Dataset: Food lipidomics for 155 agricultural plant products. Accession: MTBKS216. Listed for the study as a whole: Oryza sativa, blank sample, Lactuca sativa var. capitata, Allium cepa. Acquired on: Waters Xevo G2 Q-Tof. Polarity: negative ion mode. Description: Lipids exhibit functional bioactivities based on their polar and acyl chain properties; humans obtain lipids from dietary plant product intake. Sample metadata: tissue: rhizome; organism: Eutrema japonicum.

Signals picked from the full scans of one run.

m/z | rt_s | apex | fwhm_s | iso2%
176.843 | 518 | 1.2e3 | 8 | -
158.976 | 521 | 7.7e2 | 12 | -
695.470 | 524 | 6.4e2 | 4 | -
176.845 | 527 | 1.2e3 | 5 | -
100.931 | 531 | 7.4e2 | 3 | -
299.202 | 531 | 6.9e2 | 8 | -
158.975 | 532 | 9.5e2 | 4 | -
197.807 | 533 | 6.3e2 | 1 | -
109.040 | 533 | 7.0e2 | 2 | -
158.975 | 542 | 8.7e2 | 4 | -
180.839 | 543 | 1.4e3 | 4 | -
158.973 | 543 | 6.9e2 | 4 | -
158.975 | 546 | 1.0e3 | 8 | -
299.203 | 547 | 8.4e2 | 5 | -
176.844 | 550 | 1.2e3 | 28 | -
691.434 | 550 | 6.1e2 | 2 | -
180.841 | 554 | 1.3e3 | 6 | -
158.975 | 555 | 1.0e3 | 5 | -
197.808 | 563 | 7.0e2 | 3 | -
299.202 | 565 | 7.0e2 | 3 | -
180.840 | 566 | 9.6e2 | 8 | -
158.973 | 566 | 9.4e2 | 5 | -
109.043 | 568 | 7.3e2 | 2 | -
176.844 | 569 | 1.6e3 | 5 | -
178.841 | 570 | 1.8e3 | 4 | -
243.903 | 571 | 6.7e2 | 1 | -
693.459 | 573 | 6.9e2 | 2 | -
158.974 | 574 | 8.7e2 | 3 | -
299.204 | 576 | 6.4e2 | 3 | -
100.933 | 577 | 1.2e3 | 7 | -
158.973 | 581 | 8.4e2 | 3 | -
158.977 | 582 | 9.7e2 | 6 | -
146.966 | 582 | 7.2e2 | 2 | -
299.202 | 584 | 6.9e2 | 6 | -
176.844 | 589 | 1.2e3 | 5 | -
299.205 | 596 | 7.5e2 | 2 | -
318.717 | 596 | 9.2e2 | 2 | -
695.456 | 604 | 6.3e2 | 2 | -
146.964 | 607 | 6.4e2 | 2 | -
109.038 | 608 | 7.9e2 | 1 | -
158.975 | 611 | 6.9e2 | 7 | -
176.843 | 613 | 1.5e3 | 16 | -
180.840 | 616 | 1.1e3 | 2 | -
100.933 | 618 | 8.0e2 | 4 | -
320.720 | 621 | 6.1e2 | 2 | -
158.975 | 623 | 7.8e2 | 9 | -
178.843 | 628 | 1.9e3 | 36 | -
299.201 | 628 | 6.5e2 | 12 | -
109.039 | 628 | 6.8e2 | 3 | -
100.933 | 628 | 8.7e2 | 8 | -
100.935 | 630 | 7.5e2 | 4 | -
158.982 | 631 | 7.4e2 | 1 | -
219.850 | 632 | 7.1e2 | 2 | -
176.844 | 634 | 1.3e3 | 34 | -
142.885 | 645 | 6.5e2 | 2 | -
100.934 | 648 | 1.1e3 | 2 | -
109.040 | 650 | 6.9e2 | 4 | -
299.205 | 651 | 6.1e2 | 3 | -
158.975 | 651 | 7.4e2 | 4 | -
322.714 | 655 | 6.4e2 | 2 | -
158.979 | 655 | 6.2e2 | 4 | -
180.841 | 656 | 8.9e2 | 21 | -
178.842 | 658 | 1.5e3 | 5 | -
158.974 | 659 | 7.6e2 | 3 | -
299.199 | 659 | 6.0e2 | 5 | -
158.977 | 660 | 6.4e2 | 1 | -
100.934 | 661 | 8.8e2 | 21 | -
695.455 | 662 | 6.3e2 | 2 | -
100.930 | 662 | 6.2e2 | 2 | -
178.842 | 662 | 2.0e3 | 42 | -
158.976 | 662 | 8.1e2 | 4 | -
100.936 | 664 | 7.5e2 | 3 | -
299.201 | 666 | 8.5e2 | 2 | -
176.844 | 666 | 1.2e3 | 21 | -
178.844 | 671 | 1.8e3 | 6 | -
158.975 | 672 | 7.2e2 | 6 | -
180.840 | 674 | 1.1e3 | 11 | -
176.844 | 677 | 1.3e3 | 3 | -
695.464 | 680 | 6.0e2 | 1 | -
158.975 | 685 | 6.6e2 | 5 | -
299.203 | 687 | 7.4e2 | 2 | -
158.974 | 690 | 6.8e2 | 4 | -
176.843 | 690 | 1.4e3 | 13 | -
180.841 | 691 | 9.4e2 | 2 | -
109.041 | 691 | 7.9e2 | 3 | -
176.840 | 692 | 1.5e3 | 2 | -
180.839 | 692 | 9.7e2 | 2 | -
299.205 | 692 | 6.0e2 | 3 | -
180.841 | 697 | 1.1e3 | 5 | -
176.844 | 697 | 1.3e3 | 7 | -
180.842 | 701 | 6.6e2 | 4 | -
158.974 | 701 | 1.1e3 | 3 | -
146.963 | 702 | 7.5e2 | 1 | -
178.842 | 704 | 1.8e3 | 2 | -
180.839 | 704 | 1.1e3 | 8 | -
109.039 | 706 | 6.4e2 | 10 | -
100.931 | 706 | 8.4e2 | 3 | -
299.203 | 713 | 8.2e2 | 3 | -
180.843 | 714 | 8.4e2 | 1 | -
158.973 | 715 | 7.4e2 | 5 | -
180.839 | 715 | 7.8e2 | 4 | -
109.039 | 725 | 8.3e2 | 1 | -
180.841 | 728 | 8.3e2 | 11 | -
320.717 | 731 | 7.3e2 | 3 | -
100.932 | 732 | 1.0e3 | 3 | -
300.204 | 734 | 7.7e2 | 1 | -
158.976 | 735 | 7.6e2 | 5 | -
146.966 | 736 | 6.7e2 | 2 | -
324.717 | 736 | 6.4e2 | 2 | -
158.978 | 736 | 6.2e2 | 2 | -
180.839 | 739 | 7.2e2 | 5 | -
158.976 | 743 | 6.9e2 | 5 | -
180.840 | 744 | 8.7e2 | 2 | -
299.204 | 744 | 6.0e2 | 6 | -
100.934 | 748 | 9.2e2 | 3 | -
100.931 | 749 | 8.6e2 | 2 | -
180.840 | 753 | 1.2e3 | 9 | -
100.935 | 755 | 6.0e2 | 2 | -
180.839 | 759 | 8.8e2 | 3 | -
146.966 | 760 | 8.6e2 | 2 | -
109.040 | 760 | 6.5e2 | 3 | -
180.842 | 761 | 7.9e2 | 7 | -
100.933 | 763 | 6.5e2 | 4 | -
158.976 | 763 | 6.5e2 | 5 | -
180.839 | 764 | 9.6e2 | 6 | -
695.470 | 764 | 6.7e2 | 9 | -
180.842 | 768 | 7.0e2 | 2 | -
178.843 | 768 | 2.1e3 | 51 | -
176.844 | 768 | 1.4e3 | 19 | -
695.466 | 769 | 6.0e2 | 8 | -
180.841 | 774 | 1.2e3 | 11 | -
322.716 | 774 | 5.9e2 | 5 | -
178.842 | 775 | 2.3e3 | 12 | -
221.843 | 776 | 6.1e2 | 2 | -
174.954 | 779 | 6.4e2 | 1 | -
178.841 | 783 | 2.0e3 | 17 | -
180.839 | 784 | 9.5e2 | 7 | -
174.955 | 785 | 1.0e3 | 3 | -
109.040 | 787 | 6.3e2 | 5 | -
180.840 | 793 | 7.2e2 | 6 | -
176.844 | 807 | 1.1e3 | 13 | -
109.042 | 811 | 7.2e2 | 1 | -
180.841 | 816 | 8.0e2 | 4 | -
134.866 | 827 | 6.2e2 | 4 | -
176.845 | 828 | 7.0e2 | 3 | -
180.838 | 829 | 6.5e2 | 3 | -
180.920 | 829 | 6.8e2 | 2 | -
180.840 | 830 | 8.5e2 | 2 | -
176.845 | 832 | 8.4e2 | 4 | -
132.865 | 834 | 6.9e2 | 2 | -
176.843 | 839 | 8.9e2 | 13 | -
180.840 | 841 | 7.8e2 | 2 | -
219.846 | 845 | 6.1e2 | 7 | -
180.843 | 849 | 6.4e2 | 1 | -
180.839 | 849 | 8.3e2 | 3 | -
178.840 | 851 | 1.0e3 | 1 | -
219.848 | 852 | 6.1e2 | 1 | -
109.040 | 852 | 6.8e2 | 2 | -
219.849 | 857 | 7.0e2 | 2 | -
